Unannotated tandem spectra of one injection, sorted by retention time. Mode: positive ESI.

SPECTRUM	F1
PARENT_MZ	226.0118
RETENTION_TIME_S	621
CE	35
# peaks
	[100.0708] 2
	[105.0078] 4
	[120.0420] 2
	[146.8766] 2
	[181.9494] 3
	[184.9812] 100
	[196.8930] 3
	[197.9730] 4
	[202.9995] 8
	[205.0117] 7
	[207.0519] 3
	[208.1849] 13
	[208.9175] 7
	[209.9286] 3
	[213.9254] 3

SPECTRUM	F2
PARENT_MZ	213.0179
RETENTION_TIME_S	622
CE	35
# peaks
	[80.8824] 3
	[84.9420] 2
	[88.0237] 9
	[95.0485] 6
	[109.0608] 5
	[113.1124] 2
	[122.8591] 3
	[126.9465] 9
	[135.1723] 7
	[137.1045] 2
	[137.8729] 4
	[139.1471] 3
	[143.0898] 4
	[149.1215] 6
	[150.8985] 3
	[152.8081] 9
	[153.9455] 2
	[154.9666] 5
	[166.8201] 100
	[169.8942] 3
	[170.9622] 13
	[171.9336] 64
	[177.1787] 21
	[181.0915] 4
	[182.9296] 4
	[185.0297] 10
	[195.1900] 100
	[196.1056] 7
	[200.8165] 11
	[204.1331] 5

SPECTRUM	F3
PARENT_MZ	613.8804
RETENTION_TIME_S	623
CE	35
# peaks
	[357.2335] 36
	[429.4734] 6
	[467.1373] 7
	[519.9988] 6
	[540.0176] 32
	[555.6572] 9
	[567.4346] 14
	[568.1972] 17
	[586.0533] 100
	[591.1235] 9
	[597.2847] 11

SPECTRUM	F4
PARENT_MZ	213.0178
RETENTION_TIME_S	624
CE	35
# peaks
	[70.9265] 3
	[80.9019] 6
	[88.0037] 8
	[94.9713] 4
	[106.9162] 4
	[111.0972] 6
	[121.0263] 4
	[125.0319] 3
	[127.1078] 3
	[130.0605] 4
	[134.9800] 5
	[136.9457] 4
	[138.9087] 5
	[151.0753] 2
	[153.0840] 5
	[156.8818] 3
	[166.8218] 66
	[168.9877] 8
	[171.1044] 6
	[171.8983] 29
	[177.1208] 22
	[181.1127] 3
	[185.0103] 7
	[190.0250] 3
	[192.1194] 41
	[194.9985] 100
	[201.0611] 13
	[204.2217] 7

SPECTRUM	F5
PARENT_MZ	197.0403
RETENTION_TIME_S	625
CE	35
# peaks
	[83.0346] 10
	[104.9085] 44
	[106.9864] 6
	[113.0814] 2
	[121.1385] 9
	[123.1590] 11
	[129.1611] 2
	[133.0549] 12
	[137.0477] 21
	[138.0732] 10
	[139.0703] 4
	[139.9980] 6
	[141.0616] 12
	[151.1490] 44
	[153.1019] 50
	[155.1268] 18
	[155.9768] 30
	[156.8700] 5
	[160.9882] 22
	[167.1080] 9
	[176.0788] 30
	[177.1143] 2
	[179.1047] 100
	[180.1247] 18
	[185.0806] 12
	[188.0498] 2

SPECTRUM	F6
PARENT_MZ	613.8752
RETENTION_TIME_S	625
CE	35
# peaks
	[357.0120] 23
	[358.3456] 31
	[439.3915] 15
	[467.4537] 34
	[485.2130] 11
	[519.0190] 25
	[523.7390] 11
	[567.6368] 44
	[569.3607] 45
	[582.7399] 33
	[586.7540] 70
	[590.8184] 19
	[595.2130] 100
	[597.1887] 32
	[598.2352] 20
	[602.7132] 62

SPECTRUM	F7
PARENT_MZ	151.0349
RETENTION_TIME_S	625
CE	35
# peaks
	[109.8688] 100
	[127.9974] 4

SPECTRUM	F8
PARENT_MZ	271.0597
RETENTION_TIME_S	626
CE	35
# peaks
	[95.0439] 2
	[118.9396] 1
	[139.0799] 2
	[145.0493] 4
	[146.9018] 2
	[151.1124] 1
	[153.0380] 20
	[155.0206] 2
	[158.0853] 7
	[161.1746] 2
	[163.0537] 5
	[181.1482] 1
	[182.9979] 2
	[185.0695] 3
	[189.2034] 2
	[198.1852] 2
	[200.1846] 1
	[200.8386] 1
	[202.9841] 30
	[209.1601] 2
	[211.0582] 5
	[211.8938] 4
	[213.1889] 2
	[225.1055] 15
	[226.0992] 3
	[226.7824] 3
	[228.0948] 5
	[229.1732] 12
	[230.0022] 26
	[235.0271] 3
	[243.0793] 13
	[250.1466] 1
	[253.1202] 27
	[254.2555] 3
	[261.8376] 2
	[271.0588] 100

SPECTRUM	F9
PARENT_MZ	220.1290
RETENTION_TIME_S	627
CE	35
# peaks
	[121.9904] 3
	[184.1026] 33
	[185.1475] 2
	[191.9967] 11
	[202.0580] 100

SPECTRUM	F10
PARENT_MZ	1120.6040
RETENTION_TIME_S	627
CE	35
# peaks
	[889.8341] 71
	[990.1920] 100

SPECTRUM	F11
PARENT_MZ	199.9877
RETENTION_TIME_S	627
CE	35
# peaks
	[82.0618] 3
	[84.0024] 3
	[97.0282] 2
	[98.0554] 3
	[108.1018] 2
	[111.0201] 3
	[122.1320] 3
	[158.8365] 100
	[163.1306] 2
	[172.0880] 2
	[182.1854] 5
	[188.1512] 4
	[190.9586] 2

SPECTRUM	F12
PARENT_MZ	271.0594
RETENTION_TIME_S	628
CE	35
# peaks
	[120.9270] 6
	[137.0454] 6
	[145.0003] 12
	[146.0437] 6
	[147.0999] 6
	[149.1930] 4
	[152.9751] 100
	[163.0883] 9
	[169.0939] 3
	[173.1809] 5
	[187.2044] 15
	[193.1097] 3
	[203.0552] 68
	[204.9953] 3
	[210.2063] 4
	[211.0244] 9
	[213.0384] 4
	[214.0590] 3
	[215.1262] 11
	[223.0223] 8
	[223.9576] 6
	[225.0004] 35
	[226.8533] 15
	[229.1866] 28
	[229.9020] 34
	[234.2277] 4
	[241.2049] 11
	[242.0797] 5
	[243.1135] 15
	[246.8755] 6
	[247.9016] 18
	[252.3027] 30
	[253.0972] 99
	[254.8482] 8
	[259.0765] 3
	[261.2316] 4

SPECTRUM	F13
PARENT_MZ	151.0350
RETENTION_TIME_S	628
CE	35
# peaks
	[109.8754] 100
	[127.8090] 4

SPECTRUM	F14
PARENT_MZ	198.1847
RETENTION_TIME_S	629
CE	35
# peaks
	[66.9597] 15
	[68.9073] 51
	[72.0524] 20
	[79.0097] 27
	[80.9299] 50
	[82.9356] 100
	[85.0020] 9
	[86.0074] 21
	[92.9616] 33
	[94.9381] 51
	[96.0833] 10
	[97.0287] 81
	[97.9984] 5
	[98.8804] 7
	[100.0267] 37
	[104.8907] 8
	[107.0725] 67
	[109.0564] 9
	[110.1372] 7
	[111.0866] 44
	[114.0047] 37
	[121.0564] 65
	[122.9417] 8
	[124.0746] 4
	[125.0338] 24
	[128.1165] 33
	[135.1240] 14
	[139.1339] 9
	[142.1644] 11
	[153.9078] 10
	[154.9444] 9
	[156.1887] 16
	[156.8053] 17
	[163.0273] 15
	[180.0452] 31
	[181.2252] 9

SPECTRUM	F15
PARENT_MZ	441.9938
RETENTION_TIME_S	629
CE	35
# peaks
	[209.2070] 8
	[213.2213] 21
	[226.2358] 27
	[264.7913] 10
	[283.1925] 10
	[296.2067] 7
	[297.1144] 14
	[298.8121] 8
	[301.1697] 7
	[306.7411] 57
	[316.3538] 10
	[326.6541] 6
	[327.8954] 12
	[336.3192] 7
	[337.1757] 14
	[355.6564] 7
	[358.9041] 9
	[377.6565] 6
	[382.9508] 48
	[395.9036] 100
	[397.7094] 12
	[398.3116] 12
	[406.3114] 33
	[409.7667] 35
	[415.0584] 16
	[418.7671] 99
	[420.9582] 7
	[423.3852] 43

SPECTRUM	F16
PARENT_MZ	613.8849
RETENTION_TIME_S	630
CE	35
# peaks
	[357.3448] 37
	[468.0298] 100
	[499.1746] 31
	[513.0627] 15
	[566.1608] 28
	[567.6634] 35
	[572.2609] 38
	[595.8923] 46
	[597.0170] 11
	[600.7628] 13
	[604.3564] 17

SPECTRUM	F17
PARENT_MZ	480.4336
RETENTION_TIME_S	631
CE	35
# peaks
	[270.2451] 4
	[334.1469] 14
	[366.9594] 35
	[380.8893] 13
	[381.7847] 3
	[395.7921] 13
	[396.9507] 7
	[417.0902] 4
	[418.1852] 7
	[421.3296] 19
	[425.0800] 6
	[434.1168] 100
	[435.0298] 38
	[438.4555] 5
	[439.4735] 5
	[444.1088] 5
	[453.7088] 6
	[461.9203] 10
	[471.2269] 16
	[476.2896] 5

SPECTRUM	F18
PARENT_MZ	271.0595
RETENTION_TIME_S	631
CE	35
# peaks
	[88.0951] 4
	[96.9462] 4
	[109.0910] 3
	[119.0278] 26
	[121.0484] 24
	[135.0520] 8
	[139.0229] 4
	[145.0011] 16
	[146.9838] 7
	[152.9847] 100
	[155.0582] 4
	[162.9993] 12
	[169.0844] 7
	[171.1265] 3
	[176.9661] 7
	[184.8968] 12
	[187.1511] 11
	[192.0263] 4
	[195.9510] 3
	[197.0838] 18
	[201.0784] 3
	[203.0600] 88
	[204.1280] 4
	[211.1239] 19
	[212.0718] 5
	[224.9731] 39
	[226.8777] 13
	[229.0701] 28
	[229.9137] 33
	[234.0972] 7
	[243.0895] 23
	[247.8176] 11
	[252.1708] 27
	[253.1160] 84
	[254.0567] 10
	[262.1495] 5

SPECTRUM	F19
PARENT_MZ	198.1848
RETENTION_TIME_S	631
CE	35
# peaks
	[68.9554] 48
	[70.9756] 8
	[71.9376] 14
	[79.0340] 14
	[80.9652] 44
	[82.8900] 96
	[84.1049] 3
	[84.9317] 10
	[85.8670] 16
	[92.9574] 44
	[94.9562] 39
	[96.9955] 100
	[99.9364] 38
	[101.8845] 4
	[107.0246] 49
	[109.0197] 10
	[109.9999] 5
	[111.0518] 34
	[114.0143] 31
	[121.0193] 50
	[124.0053] 4
	[125.0655] 27
	[128.0253] 22
	[135.0287] 16
	[138.1009] 8
	[138.9924] 7
	[142.1205] 9
	[152.0395] 7
	[154.9838] 9
	[156.1685] 14
	[156.9919] 14
	[160.9623] 3
	[163.1275] 11
	[169.9969] 4
	[180.0765] 26
	[181.1647] 9

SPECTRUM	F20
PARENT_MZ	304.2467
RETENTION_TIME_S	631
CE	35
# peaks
	[123.0004] 3
	[137.0877] 4
	[142.1444] 11
	[198.9612] 19
	[203.1163] 5
	[215.1086] 2
	[216.8499] 2
	[219.1656] 4
	[226.2215] 2
	[229.1273] 5
	[232.1227] 5
	[258.0274] 83
	[259.1270] 9
	[259.9630] 13
	[261.7943] 16
	[262.8940] 100
	[263.9616] 11
	[269.0266] 7
	[273.1829] 3
	[275.9918] 13
	[280.8556] 13
	[283.3492] 15
	[285.9912] 62
	[286.9418] 88
	[289.0443] 3
	[293.1580] 5
	[295.3537] 8

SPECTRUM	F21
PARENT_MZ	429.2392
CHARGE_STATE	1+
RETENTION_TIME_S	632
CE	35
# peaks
	[159.1376] 5
	[207.1745] 9
	[282.0474] 5
	[283.2867] 6
	[284.1231] 12
	[299.0630] 35
	[300.1503] 11
	[314.9378] 79
	[316.1243] 10
	[327.2326] 16
	[329.6539] 16
	[331.1930] 19
	[332.9453] 25
	[341.1480] 20
	[343.1757] 18
	[344.9619] 7
	[370.1984] 11
	[374.4107] 26
	[377.2285] 6
	[382.9426] 100
	[383.9579] 19
	[386.0641] 6
	[386.8583] 4
	[387.6695] 25
	[397.9897] 25
	[400.9735] 17
	[402.0443] 5
	[405.2665] 46
	[411.3542] 17
	[412.3344] 8
	[420.8364] 12
	[421.4951] 12

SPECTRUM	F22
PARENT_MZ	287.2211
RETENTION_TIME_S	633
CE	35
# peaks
	[107.0054] 5
	[110.8625] 10
	[124.9428] 9
	[157.0536] 6
	[169.2111] 2
	[174.9007] 22
	[176.9939] 7
	[181.1760] 2
	[185.0572] 11
	[187.0777] 8
	[189.0066] 4
	[197.2213] 8
	[197.9248] 5
	[198.9696] 13
	[200.9810] 4
	[202.0833] 9
	[202.9345] 56
	[216.0519] 3
	[222.9001] 23
	[225.0958] 45
	[229.1425] 5
	[231.2252] 13
	[241.0395] 40
	[242.9752] 100
	[244.0186] 7
	[244.9820] 3
	[245.8867] 17
	[249.1317] 10
	[264.1126] 6
	[268.9961] 98
	[270.0775] 17
	[272.1165] 5
	[277.8819] 9

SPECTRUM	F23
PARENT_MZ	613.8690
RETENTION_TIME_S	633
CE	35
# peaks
	[354.9620] 6
	[358.0506] 18
	[359.0342] 13
	[385.2188] 6
	[399.2367] 11
	[414.1149] 9
	[416.1115] 9
	[445.9461] 8
	[467.3183] 10
	[483.3295] 8
	[494.6843] 12
	[499.2531] 30
	[504.8663] 14
	[510.9049] 24
	[528.8337] 79
	[552.0142] 35
	[566.9684] 8
	[567.9926] 100
	[569.2675] 12
	[587.8203] 16
	[595.8592] 98

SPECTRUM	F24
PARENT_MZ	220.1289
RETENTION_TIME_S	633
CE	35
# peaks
	[122.0943] 3
	[147.9538] 2
	[184.0328] 32
	[192.0810] 13
	[202.0366] 100

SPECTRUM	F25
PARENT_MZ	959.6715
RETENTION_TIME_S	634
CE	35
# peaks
	[875.7971] 31
	[892.2360] 100

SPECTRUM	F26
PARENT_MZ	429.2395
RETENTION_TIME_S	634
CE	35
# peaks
	[196.9316] 5
	[215.2051] 6
	[276.9763] 10
	[283.1616] 13
	[293.0637] 7
	[299.1205] 16
	[315.1228] 38
	[317.2315] 9
	[331.1591] 4
	[336.0910] 11
	[341.3630] 20
	[343.0153] 6
	[345.0507] 12
	[345.9700] 14
	[352.7272] 6
	[353.6832] 4
	[360.3737] 9
	[361.9172] 5
	[370.1482] 6
	[382.9306] 100
	[383.8225] 9
	[388.1213] 6
	[400.3962] 10
	[401.9247] 4
	[411.0609] 15
	[412.9039] 4

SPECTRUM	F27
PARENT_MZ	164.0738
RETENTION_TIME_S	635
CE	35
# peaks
	[101.9121] 100

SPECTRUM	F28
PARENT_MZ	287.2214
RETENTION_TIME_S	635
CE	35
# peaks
	[124.9823] 17
	[133.1697] 3
	[149.1478] 3
	[155.0855] 2
	[187.0932] 11
	[188.9329] 5
	[199.2098] 3
	[202.1282] 3
	[203.1560] 57
	[213.1477] 3
	[215.2059] 4
	[222.9486] 11
	[224.9264] 13
	[240.9915] 44
	[243.0661] 100
	[244.2645] 2
	[257.0941] 4
	[260.0385] 2
	[261.7149] 2

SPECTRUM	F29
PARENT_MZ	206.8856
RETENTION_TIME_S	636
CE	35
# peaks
	[86.9515] 4
	[88.9228] 28
	[93.1086] 5
	[94.8764] 7
	[97.0720] 9
	[111.0847] 8
	[114.9148] 5
	[116.0215] 6
	[118.9444] 6
	[126.9494] 3
	[128.1367] 16
	[128.9633] 8
	[133.0299] 44
	[135.1673] 4
	[137.0861] 7
	[145.1225] 52
	[147.0113] 7
	[148.9192] 7
	[150.0523] 5
	[151.1137] 100
	[151.8326] 3
	[160.0233] 8
	[160.9345] 30
	[163.9771] 12
	[165.0313] 46
	[171.0478] 12
	[176.0537] 20
	[177.1138] 16
	[178.1957] 13
	[179.0017] 12
	[184.1499] 9
	[187.8360] 49
	[189.0773] 73
	[190.7961] 6
	[192.9654] 3
	[201.2128] 37

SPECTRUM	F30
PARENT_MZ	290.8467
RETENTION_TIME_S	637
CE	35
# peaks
	[122.9011] 2
	[206.8005] 100

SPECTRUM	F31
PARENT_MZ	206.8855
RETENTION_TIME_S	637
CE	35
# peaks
	[122.8625] 100

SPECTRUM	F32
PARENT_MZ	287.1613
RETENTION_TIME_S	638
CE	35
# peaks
	[98.9762] 6
	[110.8837] 2
	[118.9799] 6
	[123.0194] 7
	[125.0039] 18
	[149.0340] 10
	[162.9741] 20
	[174.9923] 25
	[177.1634] 5
	[184.9782] 3
	[188.9988] 12
	[191.1786] 7
	[198.0567] 5
	[201.1315] 9
	[203.0815] 42
	[213.1631] 11
	[215.0606] 4
	[222.9628] 17
	[224.9491] 20
	[228.1724] 8
	[240.7957] 9
	[243.0062] 100
	[243.8485] 4
	[245.9916] 8
	[248.2309] 4
	[248.8632] 4
	[259.2907] 9
	[269.2867] 22
	[270.1650] 7

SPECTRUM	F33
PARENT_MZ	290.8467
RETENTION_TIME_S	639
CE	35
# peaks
	[206.7991] 100

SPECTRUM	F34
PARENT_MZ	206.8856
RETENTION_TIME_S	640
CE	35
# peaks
	[88.8763] 40
	[133.1612] 13
	[150.9867] 100
	[165.8679] 9
	[176.0262] 10
	[177.0900] 8
	[189.1216] 94
	[192.9777] 10
	[199.1242] 15

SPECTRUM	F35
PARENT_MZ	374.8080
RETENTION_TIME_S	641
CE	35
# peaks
	[222.9660] 8
	[290.7383] 100

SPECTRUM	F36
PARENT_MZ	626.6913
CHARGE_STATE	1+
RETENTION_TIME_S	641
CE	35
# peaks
	[290.8296] 2
	[458.5246] 17
	[542.4493] 100

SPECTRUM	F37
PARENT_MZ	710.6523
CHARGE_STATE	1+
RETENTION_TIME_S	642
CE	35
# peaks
	[290.8257] 6
	[458.4818] 26
	[542.3843] 100
	[625.5857] 3
	[626.3174] 22

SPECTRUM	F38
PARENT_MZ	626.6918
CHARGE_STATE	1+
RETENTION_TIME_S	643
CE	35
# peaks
	[290.8564] 2
	[458.4713] 16
	[542.4836] 100

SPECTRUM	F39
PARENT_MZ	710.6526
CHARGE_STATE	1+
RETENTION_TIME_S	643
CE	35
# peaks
	[290.8123] 5
	[374.6716] 2
	[458.5169] 23
	[542.4543] 100
	[626.2936] 20

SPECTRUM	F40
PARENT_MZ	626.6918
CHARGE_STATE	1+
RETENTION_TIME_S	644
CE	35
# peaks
	[290.7811] 2
	[458.5229] 17
	[542.4711] 100

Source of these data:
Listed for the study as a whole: Petroselinum crispum, blank sample
Acquired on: LTQ-FT (Thermo Fisher Scientific)
Sample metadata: cultivar: Paramount; organism: Petroselinum crispum; treatment: greenhouse grown; tissue: shoot
Project: LC-MS analysis of parsley
